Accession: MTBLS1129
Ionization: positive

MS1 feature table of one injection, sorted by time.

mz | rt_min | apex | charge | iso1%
518.774 | 6.48 | 1.0e4 | - | -
870.486 | 6.48 | 1.0e4 | - | -
526.887 | 6.48 | 9.6e3 | - | -
981.616 | 6.48 | 7.8e3 | 1 | 59
509.285 | 6.48 | 7.4e3 | - | -
770.957 | 6.48 | 7.2e3 | 2 | 83
442.535 | 6.48 | 6.9e3 | - | -
438.782 | 6.48 | 1.1e5 | - | -
913.530 | 6.48 | 6.4e4 | 1 | 41
439.794 | 6.48 | 4.8e4 | - | -
485.264 | 6.48 | 4.1e4 | - | -
284.295 | 6.48 | 3.7e4 | 1 | 18
456.218 | 6.48 | 3.5e4 | - | -
439.896 | 6.48 | 2.9e4 | - | -
875.586 | 6.48 | 2.3e4 | 1 | 44
482.583 | 6.48 | 1.6e4 | - | -
230.638 | 6.48 | 1.3e4 | 2 | 38
251.149 | 6.48 | 1.3e4 | - | -
508.284 | 6.48 | 1.3e4 | 2 | 51
449.784 | 6.48 | 1.1e4 | 1 | 25
460.500 | 6.48 | 1.1e4 | - | -
395.254 | 6.48 | 1.1e4 | 1 | 24
477.776 | 6.48 | 1.0e4 | - | -
897.555 | 6.48 | 9.4e3 | 1 | 53
694.888 | 6.48 | 8.8e3 | 2 | 66
728.931 | 6.48 | 7.2e3 | 2 | 100
474.230 | 6.49 | 2.1e4 | - | -
479.301 | 6.49 | 1.7e4 | 2 | 48
476.746 | 6.49 | 1.3e4 | - | -
494.217 | 6.49 | 1.2e4 | 1 | 41
247.630 | 6.49 | 1.1e4 | 2 | 25
451.211 | 6.49 | 1.0e4 | 1 | 19
260.658 | 6.49 | 3.7e4 | 2 | 26
480.566 | 6.50 | 1.6e4 | - | -
260.149 | 6.50 | 1.3e4 | - | -
506.273 | 6.50 | 1.2e4 | - | -
257.598 | 6.50 | 1.2e4 | - | -
539.241 | 6.50 | 9.5e3 | 1 | 27
279.097 | 6.51 | 4.9e4 | - | -
321.212 | 6.51 | 1.7e4 | - | -
101.950 | 6.51 | 1.1e4 | - | -
231.910 | 6.51 | 8.9e3 | - | -
280.095 | 6.51 | 6.6e3 | - | -
548.371 | 6.52 | 1.8e4 | 1 | 28
279.092 | 6.52 | 9.5e3 | - | -
572.370 | 6.52 | 7.2e4 | 1 | 25
594.353 | 6.52 | 2.8e4 | 1 | 31
468.308 | 6.52 | 2.2e4 | 1 | 19
305.662 | 6.52 | 1.3e4 | 2 | 34
570.351 | 6.52 | 6.7e3 | - | -
414.357 | 6.53 | 1.4e4 | - | -
300.991 | 6.53 | 9.0e3 | - | -
274.656 | 6.54 | 2.2e4 | 2 | 29
406.274 | 6.55 | 1.7e4 | 1 | 21
398.363 | 6.55 | 9.2e3 | 1 | 28
361.234 | 6.55 | 1.8e4 | - | -
399.177 | 6.55 | 1.0e4 | - | -
532.382 | 6.56 | 3.4e4 | - | -
489.281 | 6.56 | 1.8e4 | 1 | 36
411.093 | 6.56 | 2.0e4 | - | -
412.092 | 6.56 | 7.3e3 | - | -
342.336 | 6.57 | 4.3e4 | 1 | 20
452.373 | 6.57 | 3.5e4 | 1 | 25
97.992 | 6.58 | 1.9e4 | - | -
326.378 | 6.58 | 7.8e3 | 1 | 24
81.521 | 6.59 | 1.6e4 | - | -
167.012 | 6.59 | 7.7e3 | - | -
142.977 | 6.59 | 1.8e4 | - | -
466.326 | 6.61 | 5.8e4 | 1 | 18
506.324 | 6.62 | 5.9e4 | 1 | 21
414.357 | 6.62 | 6.0e4 | 1 | 21
292.300 | 6.62 | 9.7e3 | 1 | 21
486.294 | 6.63 | 6.4e4 | 1 | 19
358.367 | 6.63 | 6.1e4 | 1 | 20
459.218 | 6.63 | 5.5e4 | 1 | 17
464.531 | 6.63 | 5.2e4 | 1 | 6
251.636 | 6.63 | 5.2e4 | 2 | 26
502.261 | 6.63 | 3.6e4 | 1 | 19
464.703 | 6.63 | 1.2e4 | - | -
243.644 | 6.63 | 8.5e3 | 1 | 25
482.236 | 6.63 | 8.1e3 | - | -
270.609 | 6.63 | 7.5e3 | - | -
443.248 | 6.63 | 6.9e3 | - | -
273.667 | 6.63 | 2.2e4 | 2 | 28
530.359 | 6.64 | 2.6e4 | 1 | 23
570.353 | 6.64 | 9.4e4 | 1 | 24
293.662 | 6.64 | 5.6e4 | 2 | 27
548.608 | 6.64 | 1.2e4 | - | -
463.214 | 6.65 | 1.1e4 | - | -
632.326 | 6.65 | 8.6e3 | 1 | 33
450.295 | 6.65 | 2.7e4 | 1 | 18
468.527 | 6.65 | 7.7e3 | - | -
490.291 | 6.66 | 2.4e4 | 1 | 22
253.633 | 6.66 | 2.3e4 | 2 | 24
309.279 | 6.66 | 1.1e4 | - | -
463.209 | 6.66 | 9.0e3 | - | -
736.482 | 6.67 | 7.9e3 | 1 | 38
532.338 | 6.68 | 9.5e4 | 1 | 22
510.585 | 6.68 | 3.7e4 | 1 | 4
594.307 | 6.68 | 2.0e4 | 1 | 27
316.633 | 6.68 | 8.5e3 | 2 | 31
274.656 | 6.68 | 9.2e4 | 2 | 25
283.661 | 6.69 | 1.0e4 | - | -
506.323 | 6.69 | 5.6e4 | 1 | 25
692.455 | 6.70 | 7.1e3 | 1 | 41
349.295 | 6.70 | 1.7e4 | - | -
305.269 | 6.71 | 5.0e4 | 1 | 16
371.273 | 6.71 | 3.9e4 | 1 | 18
350.325 | 6.71 | 2.9e4 | 1 | 20
151.096 | 6.71 | 1.1e4 | - | -
343.223 | 6.71 | 8.3e3 | 1 | 23
245.635 | 6.72 | 1.2e4 | 2 | 27
542.443 | 6.72 | 1.1e4 | 1 | 32
228.233 | 6.73 | 2.7e4 | - | -
474.294 | 6.73 | 1.2e4 | - | -
648.431 | 6.73 | 6.6e3 | 1 | 35
426.356 | 6.74 | 1.6e4 | - | -
634.449 | 6.75 | 8.9e3 | 1 | 33
125.987 | 6.76 | 8.9e4 | 1 | 4
590.426 | 6.77 | 1.1e4 | 1 | 29
494.321 | 6.78 | 1.6e4 | 1 | 22
115.963 | 6.78 | 7.5e3 | - | -
143.996 | 6.79 | 1.1e4 | - | -
537.346 | 6.79 | 1.0e4 | - | -
546.398 | 6.79 | 9.7e3 | 1 | 30
532.382 | 6.79 | 3.1e4 | - | -
158.027 | 6.79 | 2.1e4 | - | -
394.272 | 6.79 | 9.2e3 | 1 | 31
490.328 | 6.80 | 5.0e4 | 1 | 22
536.371 | 6.80 | 3.4e4 | - | -
534.390 | 6.80 | 7.1e3 | 1 | 26
491.328 | 6.80 | 1.1e4 | - | -
110.008 | 6.80 | 1.0e4 | - | -
399.769 | 6.80 | 9.5e3 | 1 | 17
533.387 | 6.82 | 8.5e3 | - | -
472.397 | 6.83 | 1.2e4 | 1 | 29
360.362 | 6.84 | 1.8e4 | 1 | 25
449.283 | 6.84 | 1.9e4 | - | -
245.635 | 6.85 | 3.2e4 | 2 | 24
447.219 | 6.85 | 1.5e4 | 1 | 21
313.272 | 6.85 | 7.3e3 | 1 | 22
474.294 | 6.85 | 3.8e4 | 1 | 20
452.530 | 6.85 | 2.6e4 | - | -
490.261 | 6.85 | 1.8e4 | 1 | 23
391.281 | 6.85 | 8.3e3 | 1 | 36
306.671 | 6.85 | 7.0e3 | 2 | 37
280.300 | 6.85 | 6.8e3 | - | -
428.584 | 6.86 | 1.0e5 | 1 | 22
450.357 | 6.86 | 7.7e4 | 1 | 20
574.387 | 6.86 | 4.3e4 | 1 | 25
428.750 | 6.86 | 3.5e4 | 1 | 29
428.856 | 6.86 | 1.7e4 | - | -
596.368 | 6.86 | 9.9e3 | - | -
429.861 | 6.86 | 9.5e3 | - | -
280.297 | 6.86 | 6.9e3 | - | -
496.373 | 6.87 | 1.1e4 | 1 | 25
494.356 | 6.87 | 7.5e3 | - | -
504.307 | 6.88 | 6.9e4 | 1 | 19
260.641 | 6.88 | 4.7e4 | 2 | 32
520.272 | 6.88 | 2.5e4 | 1 | 22
477.229 | 6.88 | 1.9e4 | - | -
482.548 | 6.88 | 1.5e4 | - | -
562.326 | 6.90 | 1.2e4 | 1 | 31
631.328 | 6.90 | 7.8e3 | 1 | 30
323.638 | 6.90 | 7.8e3 | 2 | 37
104.106 | 6.91 | 5.3e4 | 1 | 5
524.604 | 6.91 | 3.5e4 | 1 | 6
608.322 | 6.91 | 1.9e4 | 1 | 32
184.073 | 6.91 | 1.6e4 | - | -
240.099 | 6.91 | 7.7e3 | - | -
281.662 | 6.91 | 7.9e4 | 2 | 28
312.362 | 6.93 | 1.1e4 | - | -
125.084 | 6.93 | 6.7e3 | - | -
400.378 | 6.95 | 2.8e4 | 1 | 24
431.255 | 6.96 | 7.9e3 | 1 | 23
225.911 | 6.96 | 8.9e3 | - | -
478.328 | 6.97 | 1.3e4 | 1 | 22
124.087 | 6.97 | 4.9e4 | - | -
309.204 | 6.97 | 9.5e3 | 1 | 17
343.287 | 6.97 | 7.1e3 | - | -
688.521 | 6.98 | 6.9e3 | - | -
99.513 | 6.98 | 6.6e3 | - | -
480.404 | 7.00 | 1.7e4 | 1 | 30
644.494 | 7.00 | 1.0e4 | - | -
782.565 | 7.00 | 1.1e5 | - | -
725.557 | 7.00 | 6.8e4 | 1 | 33
808.580 | 7.00 | 3.6e4 | 1 | 39
804.547 | 7.00 | 2.7e4 | 1 | 40
778.536 | 7.00 | 1.8e4 | 1 | 41
780.548 | 7.00 | 1.8e4 | 1 | 36
448.289 | 7.00 | 1.1e4 | - | -
752.519 | 7.00 | 1.1e4 | - | -
867.541 | 7.00 | 9.8e3 | 1 | 41
441.185 | 7.00 | 8.7e3 | - | -
828.549 | 7.00 | 8.6e3 | 1 | 34
830.558 | 7.00 | 7.1e3 | - | -
566.275 | 7.02 | 2.3e4 | 1 | 28
399.216 | 7.02 | 1.8e4 | - | -
784.578 | 7.02 | 1.5e4 | - | -
600.466 | 7.02 | 1.2e4 | 1 | 30
572.368 | 7.02 | 1.2e4 | - | -
583.265 | 7.02 | 6.9e3 | - | -
302.614 | 7.02 | 6.6e3 | - | -
538.243 | 7.02 | 3.6e4 | 1 | 25
550.384 | 7.02 | 2.0e4 | 1 | 25
518.255 | 7.02 | 1.8e4 | 1 | 18
760.928 | 7.02 | 1.4e4 | 2 | 81
500.242 | 7.02 | 1.4e4 | - | -
520.774 | 7.02 | 1.4e4 | 1 | 16
512.281 | 7.02 | 1.1e4 | 2 | 61
443.251 | 7.02 | 9.5e3 | - | -
529.252 | 7.02 | 7.9e3 | - | -
270.148 | 7.02 | 7.9e3 | - | -
459.218 | 7.02 | 7.3e3 | 1 | 23
377.234 | 7.02 | 6.9e3 | - | -
762.597 | 7.02 | 6.7e3 | - | -
744.588 | 7.02 | 6.6e3 | 1 | 44
461.264 | 7.03 | 5.8e4 | 1 | 19
493.312 | 7.03 | 5.1e4 | 2 | 32
504.533 | 7.03 | 4.2e4 | - | -
502.297 | 7.03 | 3.1e4 | 1 | 18
483.999 | 7.03 | 2.8e4 | - | -
985.609 | 7.03 | 2.8e4 | 1 | 57
940.532 | 7.03 | 1.1e4 | 1 | 45
290.139 | 7.03 | 1.0e4 | - | -
958.540 | 7.03 | 8.1e3 | 1 | 47
502.796 | 7.03 | 7.5e3 | 2 | 77
485.152 | 7.03 | 7.4e3 | - | -
963.638 | 7.03 | 1.2e5 | 1 | 43
310.309 | 7.03 | 6.2e4 | 1 | 21
464.531 | 7.03 | 4.0e4 | 1 | 4
421.271 | 7.03 | 2.5e4 | 1 | 20
252.649 | 7.03 | 9.8e3 | 2 | 38
487.914 | 7.03 | 8.3e3 | - | -
370.367 | 7.04 | 1.3e4 | 1 | 21
556.442 | 7.04 | 1.1e4 | 1 | 23
781.947 | 7.04 | 1.0e4 | 2 | 83
514.333 | 7.05 | 3.3e4 | 2 | 67
531.307 | 7.05 | 2.1e4 | 2 | 53
526.042 | 7.05 | 1.1e5 | - | -
541.294 | 7.05 | 1.1e4 | 2 | 44
500.800 | 7.05 | 8.7e3 | - | -
533.308 | 7.05 | 8.2e3 | 2 | 36
526.178 | 7.06 | 6.2e4 | - | -
525.019 | 7.06 | 4.2e4 | - | -
184.074 | 7.06 | 2.3e4 | - | -
273.674 | 7.06 | 1.6e4 | 2 | 44
527.601 | 7.06 | 9.8e3 | - | -
794.989 | 7.06 | 9.1e3 | 2 | 87
797.035 | 7.06 | 8.2e3 | 2 | 105
805.025 | 7.06 | 3.7e4 | 2 | 95
282.673 | 7.06 | 3.3e4 | - | -
552.330 | 7.06 | 2.6e4 | 2 | 46
294.187 | 7.06 | 2.1e4 | 2 | 41
530.374 | 7.06 | 1.6e4 | - | -
554.331 | 7.06 | 1.5e4 | 2 | 67
311.162 | 7.06 | 1.1e4 | 2 | 38
291.646 | 7.06 | 9.0e3 | 2 | 34
491.795 | 7.06 | 9.0e3 | 2 | 52
283.661 | 7.06 | 8.9e3 | - | -
303.192 | 7.06 | 8.8e3 | 2 | 50
795.490 | 7.06 | 6.9e3 | 2 | 57
608.324 | 7.07 | 8.4e4 | 1 | 23
535.357 | 7.07 | 2.4e4 | 2 | 107
554.336 | 7.07 | 1.6e4 | 2 | 63
442.389 | 7.07 | 1.3e4 | 1 | 27
375.216 | 7.07 | 8.7e3 | 3 | 60
839.526 | 7.07 | 6.9e3 | 2 | 88
546.592 | 7.07 | 1.0e5 | 1 | 7
487.279 | 7.07 | 8.8e4 | - | -
290.663 | 7.07 | 3.9e4 | 2 | 27
546.774 | 7.07 | 2.7e4 | - | -
512.415 | 7.07 | 2.3e4 | 1 | 23
808.024 | 7.07 | 1.3e4 | 1 | 67
592.345 | 7.07 | 1.3e4 | 1 | 32
626.302 | 7.07 | 9.1e3 | - | -
517.371 | 7.07 | 6.9e3 | - | -
600.401 | 7.08 | 2.0e4 | 1 | 30
625.312 | 7.08 | 1.6e4 | - | -
323.640 | 7.08 | 1.5e4 | 2 | 31
646.277 | 7.08 | 1.6e4 | 1 | 46
614.334 | 7.08 | 7.8e3 | 1 | 35
332.626 | 7.08 | 6.9e3 | 2 | 41
468.389 | 7.09 | 3.1e4 | 1 | 22
631.328 | 7.09 | 2.3e4 | 1 | 26
473.344 | 7.09 | 1.9e4 | 1 | 23
104.106 | 7.09 | 9.7e4 | 1 | 4
343.289 | 7.09 | 6.7e3 | - | -
429.318 | 7.10 | 4.0e4 | 1 | 18
424.363 | 7.10 | 1.8e4 | 1 | 21
407.336 | 7.10 | 1.8e4 | - | -
570.470 | 7.10 | 1.5e4 | 1 | 36
363.311 | 7.11 | 3.4e4 | - | -
214.918 | 7.11 | 8.1e3 | - | -
385.292 | 7.12 | 5.4e4 | 1 | 18
441.297 | 7.12 | 1.5e4 | 1 | 24
319.284 | 7.12 | 1.1e4 | 1 | 19
408.364 | 7.12 | 9.2e3 | 1 | 23
341.267 | 7.13 | 6.5e4 | 1 | 16
364.340 | 7.13 | 8.0e3 | 1 | 20
125.987 | 7.13 | 4.7e4 | 1 | 4
530.321 | 7.13 | 2.2e4 | 1 | 25
297.239 | 7.13 | 1.4e4 | 1 | 18
735.417 | 7.13 | 1.2e4 | 1 | 41
273.646 | 7.13 | 1.1e4 | - | -
367.321 | 7.13 | 9.1e3 | 1 | 25
490.330 | 7.13 | 8.6e3 | 1 | 28
84.960 | 7.14 | 9.8e3 | - | -
399.769 | 7.14 | 9.4e3 | - | -
572.368 | 7.15 | 9.9e4 | 1 | 23
294.672 | 7.15 | 3.4e4 | 2 | 33
550.623 | 7.15 | 1.7e4 | - | -
488.358 | 7.16 | 2.0e4 | - | -
634.337 | 7.16 | 7.0e3 | 1 | 33
142.978 | 7.16 | 1.0e4 | - | -
225.911 | 7.16 | 8.1e3 | - | -
371.265 | 7.18 | 1.3e4 | - | -
165.990 | 7.18 | 8.8e3 | - | -
341.178 | 7.20 | 2.7e4 | 1 | 19
828.544 | 7.20 | 1.2e4 | 1 | 51
359.151 | 7.20 | 7.8e3 | 1 | 25
867.540 | 7.21 | 1.2e4 | 1 | 41
285.221 | 7.21 | 1.0e4 | 1 | 21
768.581 | 7.21 | 9.9e3 | 1 | 32
388.392 | 7.22 | 7.4e3 | 1 | 28
504.280 | 7.22 | 1.1e5 | 1 | 20
461.234 | 7.22 | 8.0e4 | 1 | 19
953.619 | 7.22 | 1.2e4 | 1 | 54
463.256 | 7.22 | 1.0e4 | 1 | 28
987.570 | 7.22 | 8.8e3 | 1 | 51
425.302 | 7.22 | 8.4e3 | 1 | 27
490.326 | 7.23 | 8.8e4 | 1 | 16
467.827 | 7.23 | 7.9e4 | - | -
445.268 | 7.23 | 4.6e4 | 1 | 21
931.647 | 7.23 | 3.9e4 | 1 | 42
448.318 | 7.23 | 3.9e4 | - | -
312.327 | 7.23 | 3.8e4 | 1 | 20
488.538 | 7.23 | 3.6e4 | - | -
969.593 | 7.23 | 3.5e4 | 1 | 51
450.333 | 7.23 | 2.8e4 | 1 | 21
468.000 | 7.23 | 2.7e4 | - | -
253.652 | 7.23 | 2.3e4 | 2 | 25
466.942 | 7.23 | 2.3e4 | - | -
392.291 | 7.23 | 2.2e4 | - | -
477.315 | 7.23 | 1.9e4 | 2 | 48
469.111 | 7.23 | 1.8e4 | - | -
744.588 | 7.23 | 1.2e4 | - | -
478.327 | 7.23 | 1.1e4 | - | -
265.166 | 7.23 | 1.1e4 | - | -
534.303 | 7.23 | 1.0e4 | - | -
470.548 | 7.23 | 9.7e3 | - | -
502.260 | 7.23 | 9.6e3 | - | -
471.837 | 7.23 | 9.6e3 | - | -
716.591 | 7.23 | 7.9e3 | 1 | 49
975.607 | 7.23 | 7.4e3 | 1 | 49
283.141 | 7.23 | 7.0e3 | - | -
522.248 | 7.24 | 3.1e4 | 1 | 26
484.249 | 7.24 | 1.6e4 | - | -
762.588 | 7.24 | 1.2e4 | - | -
244.654 | 7.24 | 9.9e3 | - | -
423.285 | 7.24 | 8.8e3 | 1 | 26
731.540 | 7.24 | 7.0e3 | - | -
456.623 | 7.25 | 1.9e4 | - | -
530.358 | 7.25 | 3.0e4 | 1 | 20
510.622 | 7.25 | 7.4e3 | - | -
274.673 | 7.26 | 1.3e4 | - | -
482.420 | 7.27 | 4.2e4 | 1 | 25
341.305 | 7.27 | 2.2e4 | - | -
485.112 | 7.27 | 1.7e4 | 1 | 36
564.262 | 7.27 | 1.2e4 | - | -
496.341 | 7.27 | 1.1e4 | 1 | 21
768.578 | 7.27 | 8.8e3 | - | -
548.296 | 7.28 | 3.6e4 | 1 | 23
282.635 | 7.28 | 1.5e4 | - | -
104.106 | 7.28 | 1.3e4 | - | -
560.373 | 7.28 | 7.5e3 | 1 | 34
538.385 | 7.28 | 1.4e4 | 1 | 30
576.410 | 7.30 | 4.8e4 | 1 | 28
492.345 | 7.32 | 8.9e4 | - | -
340.393 | 7.32 | 1.2e4 | - | -
514.324 | 7.32 | 1.0e4 | - | -
534.357 | 7.32 | 2.9e4 | 1 | 26
279.233 | 7.35 | 6.2e4 | 1 | 16
317.178 | 7.35 | 1.4e4 | 1 | 19
335.150 | 7.35 | 1.3e4 | 1 | 22
536.406 | 7.35 | 1.0e4 | - | -
261.223 | 7.35 | 8.7e3 | - | -
413.272 | 7.35 | 6.6e3 | - | -
326.305 | 7.37 | 7.4e3 | 1 | 24
399.770 | 7.38 | 9.5e3 | 2 | 39
361.234 | 7.40 | 1.2e4 | - | -
627.534 | 7.40 | 7.2e3 | - | -
735.415 | 7.41 | 5.3e4 | 1 | 34
496.338 | 7.41 | 2.2e4 | 1 | 23
751.394 | 7.41 | 6.7e3 | - | -
184.985 | 7.42 | 7.7e3 | - | -
538.385 | 7.43 | 4.0e4 | 1 | 24
560.370 | 7.44 | 1.6e4 | 1 | 27
546.484 | 7.44 | 9.0e3 | - | -
435.180 | 7.46 | 7.6e3 | 1 | 26
